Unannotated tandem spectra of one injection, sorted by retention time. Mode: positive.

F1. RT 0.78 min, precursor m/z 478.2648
433.2126  178
429.0960  50
357.8689  52
299.1359  49
272.1628  58
271.1558  521
235.1098  66
158.1196  233
155.0724  204
155.0609  57
137.1118  42
124.0965  54
123.0918  999
114.0927  158
82.9712  48

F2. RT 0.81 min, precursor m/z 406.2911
389.1803  84
335.0437  73
295.0146  13
292.0422  14
290.2156  181
289.2119  999
281.0354  16
263.0269  69
262.0172  19
234.0142  11
217.1091  13
173.0835  47
165.0916  11
159.1209  85
158.1176  818
155.0703  86
122.0851  21
114.0916  297

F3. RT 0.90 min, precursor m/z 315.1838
315.1875  177
216.1230  306
193.1001  210
186.1489  136
176.0921  99
175.0865  111
167.1178  365
159.0651  88
158.1175  453
149.1075  65
149.0709  149
124.0954  152
123.0919  999
122.0855  58
116.1086  67
114.0917  416
106.0666  59
102.0918  142

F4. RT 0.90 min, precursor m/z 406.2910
404.0591  10
389.1809  69
290.2155  190
289.2119  999
289.1812  57
173.0835  38
159.1214  83
158.1176  813
155.0703  71
114.0916  291

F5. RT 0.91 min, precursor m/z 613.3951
298.1267  26
290.2195  159
289.2124  999
284.7817  26
158.1176  792
147.1607  24
144.0862  23
114.0915  258
93.8891  27
87.1089  24
86.0154  24

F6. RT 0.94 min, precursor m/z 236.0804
236.0840  80
231.9333  33
218.0923  37
214.0889  29
213.9225  178
203.9381  38
201.9257  38
193.1000  22
183.9122  31
173.0813  23
169.9328  36
163.0276  29
155.0702  72
150.0744  37
149.0709  391
114.0928  39
89.0805  51
88.0762  999

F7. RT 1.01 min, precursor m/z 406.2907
390.1858  24
389.1808  132
290.2159  210
289.2119  999
289.1815  67
217.1087  36
174.0233  16
173.0835  81
170.9453  16
159.1233  102
158.1177  839
155.0703  144
138.0926  16
115.0960  30
114.0916  334
111.0454  19
93.8677  19
91.9470  15

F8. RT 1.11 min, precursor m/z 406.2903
390.1891  35
389.1812  169
387.7296  21
290.2154  234
289.2119  999
217.1099  28
173.0828  37
159.1235  122
158.1176  833
155.0722  196
155.0585  30
147.9039  18
115.0958  19
114.0916  330
100.0775  22

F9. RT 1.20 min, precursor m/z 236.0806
236.0806  380
231.9333  145
219.9334  116
214.9229  90
214.0854  141
213.9225  999
203.9382  242
201.9227  244
193.0972  370
183.9124  199
175.0865  141
173.0814  98
169.9324  188
163.0298  160
155.0702  398
114.0916  151
111.0456  81
88.0771  73

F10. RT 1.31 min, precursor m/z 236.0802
236.0802  385
231.9329  131
219.9330  109
214.9267  76
214.0862  146
213.9225  999
203.9415  177
201.9224  201
193.0971  148
183.9147  160
175.0884  65
173.0808  101
169.9327  169
163.0276  169
155.0702  376
149.0727  70
114.0929  124
111.0456  84

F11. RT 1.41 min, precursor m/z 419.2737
419.2750  999
362.2201  31
350.8543  30
302.7508  23
247.0514  21
207.1895  27
158.1181  28
155.0717  47
115.1245  111
114.0929  128

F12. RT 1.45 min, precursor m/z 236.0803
236.0804  522
231.9335  165
219.9332  112
214.0860  192
213.9225  999
203.9384  241
201.9228  241
193.1002  178
193.0087  295
183.9122  216
178.0611  128
175.0867  106
173.0809  126
169.9328  185
163.0275  216
155.0702  429
149.0727  93
114.0929  220

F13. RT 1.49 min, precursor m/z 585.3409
585.3394  250
407.0746  27
342.1671  79
341.1608  372
320.9905  25
274.7622  24
220.0820  39
219.0799  276
193.1002  158
170.9164  26
159.1231  36
158.1174  999
149.0720  51
123.0930  51
114.0916  322

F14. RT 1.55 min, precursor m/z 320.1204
277.0980  59
275.1614  69
261.1355  236
232.0728  210
214.0614  83
207.0572  69
200.0455  57
158.1176  403
155.0723  74
115.0962  54
114.0917  999
89.0891  44
87.0453  94

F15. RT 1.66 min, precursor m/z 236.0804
236.0843  445
231.9338  159
221.0669  163
214.0857  174
213.9226  999
203.9382  181
201.9227  269
193.0972  330
183.9122  218
178.0614  276
175.0864  154
173.0809  215
169.9326  203
163.0301  201
158.1177  261
155.0702  558
149.0729  232
114.0916  893

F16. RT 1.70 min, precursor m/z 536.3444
536.3444  492
463.2643  31
333.0800  21
293.1727  25
292.1657  248
245.1897  42
220.0797  133
219.0763  968
175.0527  19
159.1231  85
158.1175  999
114.0917  391

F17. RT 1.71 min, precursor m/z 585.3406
585.3409  312
501.9568  21
342.1703  92
341.1606  470
325.8829  21
323.1522  31
245.1895  90
220.0811  28
219.0766  329
193.0972  180
159.1231  85
158.1175  999
149.0721  30
123.0933  130
114.0916  356
101.1028  18

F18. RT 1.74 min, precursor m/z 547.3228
547.3221  324
528.7457  13
440.8306  14
303.1441  200
214.2662  14
193.0930  13
159.1213  129
158.1175  999
156.0756  18
155.0702  316
114.0916  449
111.0457  12
87.0455  128
77.8967  11

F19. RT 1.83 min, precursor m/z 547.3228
547.3218  297
304.1465  24
303.1437  145
259.1176  18
159.1212  81
158.1175  999
156.0736  21
155.0702  287
115.0950  28
114.0916  410
111.0442  16
87.0445  115

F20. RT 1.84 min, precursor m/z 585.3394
585.3389  306
342.1631  90
341.1605  394
336.1432  42
325.1393  21
305.1467  216
245.1861  57
220.0796  46
219.0762  322
194.1008  22
193.0970  257
159.1212  91
158.1175  999
149.0708  96
123.0917  117
115.0949  20
114.0916  374

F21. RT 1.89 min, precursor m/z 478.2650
434.2191  29
433.2151  150
389.1844  30
350.9586  29
289.0404  28
258.1068  131
257.0993  999
158.1179  212
155.0726  184
114.0917  197
111.0376  30

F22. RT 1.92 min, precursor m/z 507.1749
292.0779  50
291.0748  403
291.0446  21
274.0947  45
274.0716  133
273.0643  999
255.0579  14
181.0381  55
163.0277  194
158.1178  36
145.0192  23
119.0020  29
114.0916  33

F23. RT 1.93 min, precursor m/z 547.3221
547.3221  303
304.1494  23
303.1438  172
259.1177  23
159.1210  100
158.1176  999
156.0733  29
155.0703  323
127.0755  13
123.0917  14
115.0948  23
114.0916  380
111.0442  15
87.0446  117
83.0497  14

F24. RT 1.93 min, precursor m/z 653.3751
653.3752  338
409.1943  44
303.1344  26
222.1597  55
219.1129  19
217.1068  11
193.0973  48
176.0901  28
175.0865  288
173.0811  34
160.0627  11
159.1214  85
158.1175  999
155.0703  85
149.0707  33
115.0949  21
114.0916  416
111.0442  19

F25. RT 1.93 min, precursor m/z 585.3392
585.3384  278
342.1629  93
341.1606  433
336.1432  55
331.1354  53
279.0867  44
273.0670  14
245.1855  53
220.0827  31
219.0763  324
202.1093  16
193.0971  213
159.1215  106
158.1176  999
149.0714  90
123.0921  87
114.0916  407
102.0918  65

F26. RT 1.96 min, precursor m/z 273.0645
273.0644  875
257.0646  133
231.0848  74
214.0585  148
188.0793  101
181.0383  290
170.1539  152
163.0277  999
158.1175  276
155.0701  105
145.0172  85
137.0123  98
126.0914  164
124.0759  87
119.0018  219
114.0916  489
100.9913  76
87.0446  159

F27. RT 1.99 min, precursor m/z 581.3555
581.3546  394
337.1758  53
319.1653  51
301.1268  13
245.1856  87
238.0898  85
237.0868  642
220.0808  13
219.0762  86
194.0645  15
193.0973  72
193.0609  90
175.0503  49
159.1211  80
158.1175  999
115.0948  19
114.0916  361
83.0861  25

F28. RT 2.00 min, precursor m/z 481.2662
481.2659  333
246.1888  11
245.1855  130
238.0901  137
237.0868  923
219.0768  11
194.1000  30
193.0972  250
159.1210  93
158.1176  999
149.0709  19
115.0947  34
114.0916  437

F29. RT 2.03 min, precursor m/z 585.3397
585.3394  280
524.6735  14
342.1693  83
341.1605  452
321.1345  117
245.1895  48
220.0814  36
219.0761  319
202.1094  14
194.1033  21
193.0970  230
159.1211  84
158.1175  999
149.0711  92
123.0918  100
115.0960  20
114.0916  436
102.0923  17

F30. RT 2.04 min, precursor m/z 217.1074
217.1068  695
201.0665  34
199.0971  77
194.9435  138
174.0843  67
173.0809  714
156.0737  106
155.0703  999
149.0710  58
129.0548  229
127.0755  55
114.0916  244
112.0475  40
111.0444  529
101.0601  144
89.0603  96
87.0448  33
83.0497  168

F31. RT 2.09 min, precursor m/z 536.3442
536.3441  357
464.2610  13
463.2534  23
293.1683  84
292.1654  411
245.1854  65
220.0796  113
219.0764  943
175.0503  31
159.1212  87
158.1176  999
115.0951  26
114.0916  356

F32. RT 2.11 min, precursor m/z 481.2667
481.2692  287
246.1899  10
245.1857  88
238.0905  104
237.0869  783
194.1011  25
193.0972  212
159.1209  89
158.1176  999
149.0710  18
115.0947  23
114.0916  413

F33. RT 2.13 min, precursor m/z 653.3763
653.3753  307
410.2005  15
409.1965  61
303.1338  32
219.1130  23
217.1076  17
193.0970  63
176.0902  34
175.0866  285
173.0810  39
160.0632  10
159.1211  96
158.1176  999
155.0702  94
115.0951  23
114.0916  402
111.0443  23
84.0812  13

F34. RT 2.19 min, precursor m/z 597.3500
597.3495  295
354.1729  45
353.1705  221
277.1179  81
246.1886  15
245.1859  97
238.0901  29
237.0869  211
220.0795  40
219.0763  311
216.1233  17
193.0970  42
193.0608  55
175.0503  34
159.1212  96
158.1175  999
115.0949  28
114.0916  386

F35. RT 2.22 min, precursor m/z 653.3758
653.3751  327
409.1968  59
303.1340  35
219.1127  24
217.1075  19
193.0970  51
176.0904  39
175.0865  312
173.0810  38
159.1210  96
158.1176  999
155.0701  69
115.0951  28
114.0916  395
111.0441  17

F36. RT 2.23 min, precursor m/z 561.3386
561.3378  305
318.1615  29
317.1592  155
273.1338  16
159.1210  113
158.1176  999
156.0736  29
155.0703  339
130.1590  18
127.0755  16
115.0949  36
114.0916  406
111.0444  14
101.0600  108
84.0812  10
83.0496  11

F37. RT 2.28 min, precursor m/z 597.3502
597.3497  321
354.1745  54
353.1706  229
277.1183  74
245.1863  78
238.0909  23
237.0868  231
220.0797  28
219.0763  279
216.1229  21
193.0971  55
193.0612  48
175.0501  28
159.1209  79
158.1175  999
115.0947  24
114.0916  372
102.0918  71

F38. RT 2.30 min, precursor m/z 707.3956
707.3953  287
389.1794  12
247.1182  13
229.1069  55
217.1067  32
185.0809  22
173.0808  102
159.1209  95
158.1175  999
156.0739  12
155.0702  180
129.0548  27
127.0753  11
115.0950  28
114.0916  407
111.0443  71
101.0602  20
83.0497  20

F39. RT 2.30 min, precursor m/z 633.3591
633.3591  319
390.1837  26
389.1802  119
345.1539  15
261.1331  16
217.1070  39
173.0808  101
159.1210  86
158.1176  999
156.0736  22
155.0702  296
129.0548  12
127.0751  13
115.0949  24
114.0916  394
111.0443  40
83.0498  16

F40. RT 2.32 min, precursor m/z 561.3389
561.3384  316
318.1675  29
317.1599  146
273.1358  12
240.2338  20
159.1233  88
158.1176  999
156.0760  30
155.0702  347
130.1600  12
115.0963  31
114.0916  394
111.0452  12
101.0601  135
84.0819  11

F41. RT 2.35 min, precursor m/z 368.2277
348.1374  45
323.1704  72
261.1332  100
239.0888  240
218.1103  133
217.1070  999
199.0994  45
173.0808  260
158.1176  242
155.0702  207
152.0917  48
151.0867  160
149.0730  39
129.0549  58
123.0933  59
114.0916  280
111.0443  111
89.0610  42

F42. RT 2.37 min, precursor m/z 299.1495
299.1494  30
273.0644  36
229.0383  33
203.0226  36
185.0120  25
163.0276  33
159.0328  28
158.1176  52
152.0902  27
151.0866  280
149.0709  44
124.0953  85
124.0757  33
123.0918  999
114.0916  63
108.0685  57
106.0655  73
84.9602  32

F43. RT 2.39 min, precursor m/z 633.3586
633.3588  337
390.1837  25
389.1798  124
217.1071  46
211.1082  18
173.0810  93
159.1208  88
158.1175  999
156.0733  21
155.0702  285
129.0542  16
115.0949  27
114.0916  387
111.0443  48

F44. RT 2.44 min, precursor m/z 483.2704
267.1701  11
250.1625  22
249.1594  123
193.0970  29
179.0814  13
168.0849  99
167.0813  999
150.0745  12
149.0708  130
124.0757  12
123.0917  21
121.0761  25
101.0964  11
84.0893  15
83.0860  202

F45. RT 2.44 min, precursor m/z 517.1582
321.0720  10
320.0732  50
319.0697  347
303.0633  19
302.0625  147
301.0591  999
273.0642  36
255.0536  16
247.0489  18
229.0384  28
203.0225  18
191.0226  14
185.0124  12
163.0276  22
159.0329  13
84.9599  11

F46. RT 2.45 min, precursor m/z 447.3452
319.0696  389
319.0356  19
302.0630  44
301.0591  999
273.0690  37
255.0575  25
247.0515  13
229.0417  37
203.0262  31
193.0972  63
167.1202  28
158.1198  39
155.0700  48
149.0710  107
123.0918  79
114.0929  57
103.0767  25
89.0607  17

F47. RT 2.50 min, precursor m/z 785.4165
785.4168  269
325.1381  20
263.1024  17
261.1333  42
220.0789  19
219.0763  152
217.1069  41
201.0655  20
173.0810  64
159.1209  95
158.1175  999
156.0730  17
155.0702  170
115.0948  28
114.0916  423
111.0443  29
89.0600  16
84.0813  17

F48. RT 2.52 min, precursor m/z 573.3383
573.3377  253
330.1613  22
329.1592  138
285.1343  13
159.1212  99
158.1175  999
156.0738  33
155.0702  350
127.0755  13
115.0948  24
114.0916  412
113.0599  128
111.0441  13
83.0496  11

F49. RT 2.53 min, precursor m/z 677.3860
677.3849  325
434.2112  16
433.2067  56
389.1817  13
345.1541  25
261.1339  14
217.1073  31
174.0843  14
173.0807  115
159.1211  104
158.1176  999
156.0737  19
155.0702  232
127.0754  13
115.0948  26
114.0916  390
111.0447  30
84.0813  18

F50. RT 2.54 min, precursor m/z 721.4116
721.4111  288
478.2358  13
477.2326  41
433.2073  11
389.1803  26
261.1329  18
217.1069  52
173.0808  81
159.1210  87
158.1175  999
156.0737  22
155.0702  285
127.0756  11
115.0950  23
114.0916  383
111.0444  43
84.0813  11
83.0497  14

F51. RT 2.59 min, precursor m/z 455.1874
455.1883  999
429.2652  9
350.1742  9
254.1449  18
240.0921  51
239.0887  351
239.0546  11
219.0793  10
173.0828  10
158.1174  81
155.0714  8
149.0725  6
147.0919  18
114.0915  96
103.0767  16

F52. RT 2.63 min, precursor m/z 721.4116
721.4112  296
478.2380  11
477.2330  41
389.1809  22
261.1331  16
217.1070  44
173.0809  75
159.1210  89
158.1176  999
156.0736  25
155.0703  287
115.0950  28
114.0916  374
111.0444  47
84.0815  12
83.0497  16

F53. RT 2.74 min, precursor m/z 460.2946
397.2310  56
314.1618  120
297.1398  56
271.1557  143
235.1035  71
192.0795  63
191.0733  117
179.0761  113
158.1177  191
149.0710  255
147.1015  336
147.0492  140
135.0489  104
123.0918  936
114.0916  957
103.0757  999
95.0173  56
89.0602  77

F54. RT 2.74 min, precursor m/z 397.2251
191.0765  35
173.0828  30
165.0600  30
158.1176  133
155.0703  69
149.0709  134
147.1016  142
147.0490  125
135.0470  43
123.0918  120
121.0319  39
114.0915  133
111.0446  47
109.0319  59
103.0757  999
95.0163  110
89.0602  64
87.0453  32

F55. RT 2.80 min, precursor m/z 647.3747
647.3746  266
404.1996  28
403.1962  106
369.0567  18
367.0685  26
366.0685  19
191.0229  30
187.0963  76
163.0278  28
159.1210  92
158.1176  999
156.0736  35
155.0702  376
129.0548  16
115.0949  25
114.0916  413
111.0444  48
83.0497  18

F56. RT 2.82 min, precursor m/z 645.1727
384.0786  28
383.0760  186
366.0687  177
365.0654  999
209.0332  182
192.0260  52
191.0226  956
181.0383  181
164.0313  28
163.0277  626
158.1176  205
155.0702  64
145.0170  70
137.0120  29
119.0017  64
114.0916  88
100.9913  23
84.9600  27

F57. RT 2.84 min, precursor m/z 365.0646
365.0654  317
209.0332  194
193.0970  36
192.0261  66
191.0226  959
181.0382  291
164.0312  49
163.0277  999
158.1174  125
149.0709  34
145.0170  90
137.0121  83
123.0917  59
119.0018  171
114.0916  124
100.9913  64
84.9602  84
83.0861  108

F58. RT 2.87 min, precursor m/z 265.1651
249.1418  136
248.1392  744
246.1887  89
245.1858  512
229.1071  108
192.0770  129
175.0501  82
158.1176  233
149.0710  183
141.0909  135
129.0547  220
123.0932  80
115.0391  206
114.0916  841
101.0602  93
100.0761  999
85.0289  79
75.1004  465

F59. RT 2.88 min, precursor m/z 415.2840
371.2263  188
370.2235  643
315.1449  244
298.1376  185
297.1343  780
248.1391  252
222.1601  133
167.1176  71
167.0815  178
158.1176  90
149.0709  512
147.1014  68
124.0953  70
123.0918  999
114.0915  177
103.0758  179
100.0761  436
89.0601  85

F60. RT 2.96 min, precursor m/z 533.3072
533.3066  229
386.2462  38
385.2429  167
194.1007  114
193.0971  999
177.1120  133
175.0864  59
158.1176  55
149.0710  120
147.1015  374
134.0898  33
133.0860  473
123.0919  32
114.0917  52
104.0790  48
103.0757  913
89.0602  598
87.0446  41

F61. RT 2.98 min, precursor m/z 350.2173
350.2172  999
306.1681  155
305.1592  773
217.1070  377
203.0914  652
185.0808  841
173.0810  450
158.1177  237
155.0702  735
149.0710  795
147.0662  43
143.0720  95
129.0563  198
114.0930  422
111.0443  598
101.0604  193
99.0454  49
83.0506  133

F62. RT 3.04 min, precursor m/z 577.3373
577.3309  96
429.2700  102
194.1006  123
193.0971  999
177.1121  132
175.0862  72
149.0710  98
148.1048  31
147.1015  376
134.0898  37
133.0860  492
121.0760  41
114.0915  30
104.0791  60
103.0758  996
90.0635  37
89.0602  695
87.0445  50

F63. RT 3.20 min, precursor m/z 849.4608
849.4584  211
605.2805  29
389.1805  13
218.1100  12
217.1070  75
174.0844  11
173.0808  123
159.1211  78
158.1176  999
156.0735  23
155.0703  278
129.0548  15
127.0754  13
115.0949  20
114.0916  397
111.0443  51
84.0814  21
83.0497  21

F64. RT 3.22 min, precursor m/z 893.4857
893.4847  196
650.3074  10
649.3061  29
261.1334  15
217.1069  64
173.0808  84
159.1209  86
158.1175  999
156.0737  27
155.0702  304
129.0545  10
127.0755  15
115.0949  24
114.0916  389
111.0443  46
84.0813  16
83.0496  20

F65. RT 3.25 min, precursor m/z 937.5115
937.5109  123
693.3330  14
261.1331  18
217.1069  50
173.0808  79
159.1209  80
158.1175  999
156.0736  26
155.0703  304
127.0755  15
115.0949  23
114.0916  413
111.0443  53
84.0813  15
83.0497  21

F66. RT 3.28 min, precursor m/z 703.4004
703.4001  280
491.2700  18
460.2253  15
459.2224  60
389.1823  14
217.1074  14
199.0965  12
173.0810  34
159.1211  89
158.1176  999
156.0736  25
155.0703  280
127.0759  17
115.0950  28
114.0917  402
111.0443  27
84.0813  16
83.0499  14

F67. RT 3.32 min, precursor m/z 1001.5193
1001.5168  106
489.1676  20
325.1393  19
261.1328  23
219.0764  108
217.1368  16
217.1071  38
173.0811  62
159.1210  83
158.1176  999
155.0703  202
129.1022  28
115.0949  24
114.0917  390
111.0443  44
86.0971  24
84.0814  40
83.0498  21

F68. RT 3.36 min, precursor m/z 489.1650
489.1646  812
362.1198  70
361.1168  352
291.0749  103
274.0679  48
273.0643  373
255.0536  76
252.0836  97
251.0800  999
181.0382  73
173.0808  46
163.0277  263
158.1176  169
155.0702  136
149.0710  52
123.0917  45
114.0916  132
111.0443  48

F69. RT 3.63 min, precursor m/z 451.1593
451.1587  999
433.2061  39
405.2746  46
261.1330  41
249.1482  42
247.1651  32
237.0869  21
229.1544  54
219.0762  138
217.1068  72
177.1272  63
173.0808  88
158.1174  40
155.0701  179
115.0949  43
114.0916  630
111.0443  36
100.0761  21

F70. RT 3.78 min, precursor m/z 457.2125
400.1692  86
399.1659  285
381.1554  54
355.1761  91
341.1242  141
323.1136  107
315.1443  53
233.0918  175
207.1126  176
193.0608  46
189.1020  42
175.0502  79
167.0814  198
166.0973  47
163.1228  42
150.0746  93
149.0709  999
123.0918  196

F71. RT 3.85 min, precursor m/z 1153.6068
1153.6085  57
389.1801  11
261.1326  13
217.1068  45
173.0809  70
159.1210  76
158.1175  999
156.0738  20
155.0702  321
129.0548  19
127.0758  18
115.0950  19
114.0916  420
111.0443  50
84.0815  20
83.0497  27

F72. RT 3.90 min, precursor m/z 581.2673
581.2666  200
475.2065  97
365.1703  90
303.1337  150
260.1109  124
259.1076  759
241.0969  94
231.1127  208
217.1071  169
213.1018  131
193.0972  222
175.0503  114
173.0808  240
156.0737  103
155.0702  999
149.0710  142
111.0444  230
83.0497  89

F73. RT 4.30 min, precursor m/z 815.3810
649.3057  58
581.2693  76
433.2067  235
389.1804  111
365.1706  242
261.1335  101
259.1075  331
218.1102  61
217.1070  503
213.1021  134
193.0971  282
175.0503  66
173.0809  496
156.0737  103
155.0702  999
149.0710  230
129.0549  58
111.0443  214

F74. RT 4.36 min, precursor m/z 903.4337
649.3058  87
581.2706  49
433.2066  174
365.1704  143
261.1331  101
259.1075  280
217.1069  378
213.1021  121
193.0972  236
175.0867  56
175.0502  58
173.0808  291
156.0736  80
155.0702  999
149.0710  215
129.0547  46
111.0443  182
83.0497  56

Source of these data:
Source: Homo sapiens
Acquired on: Q Exactive
Study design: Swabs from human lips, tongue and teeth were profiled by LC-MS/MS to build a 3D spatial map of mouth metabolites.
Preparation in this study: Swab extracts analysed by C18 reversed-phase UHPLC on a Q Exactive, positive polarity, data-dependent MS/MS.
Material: mouth swab
Method: C18 RP-UHPLC, Q Exactive, positive mode
Study: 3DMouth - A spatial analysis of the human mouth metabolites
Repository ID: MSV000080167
